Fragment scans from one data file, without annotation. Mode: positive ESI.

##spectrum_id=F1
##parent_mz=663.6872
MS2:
74.0970 | 319
146.9825 | 116
186.0789 | 36
283.2635 | 25
357.1493 | 277
371.1645 | 999
498.3143 | 134
564.3536 | 175
578.4000 | 178
608.8826 | 32
615.1473 | 109

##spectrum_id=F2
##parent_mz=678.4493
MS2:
57.0707 | 133
59.0605 | 36
71.0864 | 28
74.0970 | 27
85.1020 | 27
89.0605 | 22
90.9773 | 36
102.1284 | 744
103.1317 | 32
116.0535 | 84
157.0845 | 34
158.9652 | 28
172.1167 | 84
184.0743 | 999
185.0775 | 31
355.0725 | 22
357.1493 | 23
371.1645 | 101
381.2992 | 22
401.2904 | 29
445.3172 | 43
471.1080 | 24
489.3438 | 51
533.3706 | 63
550.6294 | 28
577.3964 | 63
621.4224 | 67
665.4487 | 76

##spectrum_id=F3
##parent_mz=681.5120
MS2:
57.0707 | 132
59.0607 | 36
71.0864 | 29
74.0970 | 27
83.0612 | 31
89.0606 | 22
90.9773 | 33
102.1284 | 738
103.1317 | 32
116.0535 | 83
157.0846 | 36
158.9652 | 28
172.1167 | 78
184.0742 | 999
185.0777 | 34
355.0726 | 23
357.1492 | 23
371.1645 | 100
381.2989 | 23
401.2902 | 31
445.3169 | 45
471.1084 | 21
489.3436 | 54
533.3704 | 65
550.6300 | 30
577.3966 | 65
621.4225 | 69
665.4489 | 78

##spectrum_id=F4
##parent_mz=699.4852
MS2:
57.0707 | 132
59.0607 | 36
71.0864 | 29
74.0970 | 27
83.0612 | 31
89.0606 | 22
102.1284 | 738
103.1317 | 32
116.0535 | 83
157.0846 | 36
172.1167 | 78
184.0742 | 999
185.0777 | 34
355.0726 | 23
357.1492 | 23
371.1645 | 100
381.2989 | 20
401.2902 | 31
445.3169 | 45
471.1084 | 21
489.3436 | 54
533.3704 | 65
550.6300 | 22
577.3966 | 65
621.4225 | 66
665.4489 | 78
685.4401 | 95

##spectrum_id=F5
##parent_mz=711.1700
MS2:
57.0707 | 132
59.0607 | 28
71.0864 | 29
74.0970 | 27
89.0606 | 22
102.1284 | 738
103.1317 | 32
116.0535 | 83
157.0846 | 36
184.0742 | 999
185.0777 | 31
357.1492 | 23
371.1645 | 97
381.2989 | 23
401.2902 | 31
445.3169 | 45
489.3436 | 54
533.3704 | 65
550.6300 | 30
577.3966 | 65
621.4225 | 69
665.4489 | 73
685.4401 | 95
703.5212 | 21
709.4759 | 78

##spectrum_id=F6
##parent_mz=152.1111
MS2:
57.0710 | 28
68.9829 | 139
70.0659 | 90
84.0450 | 25
84.0816 | 346
84.9603 | 999
89.0606 | 40
110.0720 | 39
129.1032 | 25

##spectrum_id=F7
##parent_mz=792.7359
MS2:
80.9486 | 999
82.9457 | 198
96.9225 | 318
98.9198 | 85
112.8963 | 59
120.0045 | 25
150.0148 | 42
177.0262 | 25
206.8954 | 20
216.9246 | 294
218.9217 | 68
232.8985 | 84

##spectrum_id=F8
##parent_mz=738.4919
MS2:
57.0707 | 132
59.0607 | 36
71.0864 | 29
74.0970 | 27
89.0606 | 22
102.1284 | 738
103.1317 | 32
116.0535 | 83
157.0846 | 36
172.1167 | 78
184.0742 | 999
185.0777 | 31
355.0726 | 21
357.1492 | 23
371.1645 | 97
401.2902 | 31
445.3169 | 45
471.1084 | 21
489.3436 | 54
533.3704 | 65
550.6300 | 30
577.3966 | 65
621.4225 | 66
665.4489 | 73
685.4401 | 95
703.5212 | 21
709.4759 | 78
715.5480 | 38

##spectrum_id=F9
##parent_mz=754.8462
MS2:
57.0707 | 133
59.0605 | 36
71.0864 | 28
74.0970 | 27
83.0613 | 30
85.1020 | 27
89.0605 | 22
90.9773 | 36
102.1284 | 744
103.1317 | 32
116.0535 | 84
157.0845 | 34
158.9652 | 28
172.1167 | 84
184.0743 | 999
185.0775 | 31
357.1493 | 23
371.1645 | 101
401.2904 | 26
445.3172 | 43
471.1080 | 24
489.3438 | 51
533.3706 | 63
577.3964 | 63
621.4224 | 64
665.4487 | 76
685.4403 | 89
709.4764 | 78

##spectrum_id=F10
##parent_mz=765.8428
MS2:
59.0605 | 48
74.0970 | 36
90.9773 | 48
102.1284 | 999
103.1317 | 42
130.1595 | 24
157.0845 | 46
158.9652 | 37
284.2964 | 25
371.1645 | 136
578.4000 | 20
615.1473 | 24
666.4520 | 31
685.4403 | 120
701.5490 | 25
703.5203 | 26

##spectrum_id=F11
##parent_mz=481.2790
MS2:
57.0706 | 132
59.0604 | 28
71.0863 | 28
74.0970 | 28
89.0605 | 20
90.9773 | 35
102.1284 | 740
103.1318 | 31
116.0536 | 84
172.1166 | 84
184.0744 | 999
185.0773 | 31
357.1493 | 23
371.1644 | 96
401.2910 | 26
445.3174 | 35
471.1080 | 25

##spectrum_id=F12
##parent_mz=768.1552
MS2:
59.0604 | 282
90.9773 | 348
107.9675 | 170
146.9829 | 106
158.9652 | 284
357.1493 | 228
371.1644 | 999
381.2990 | 195
385.1822 | 64
471.1080 | 252
473.1054 | 135
498.3152 | 120
520.3267 | 152
520.8293 | 80
537.3944 | 197
542.3406 | 162
542.8428 | 95
564.3540 | 150
564.8556 | 76
625.3992 | 122
651.3798 | 73
669.4329 | 118
671.5295 | 84
681.3918 | 166
701.5491 | 173
703.5229 | 175
713.4534 | 59
723.4899 | 150
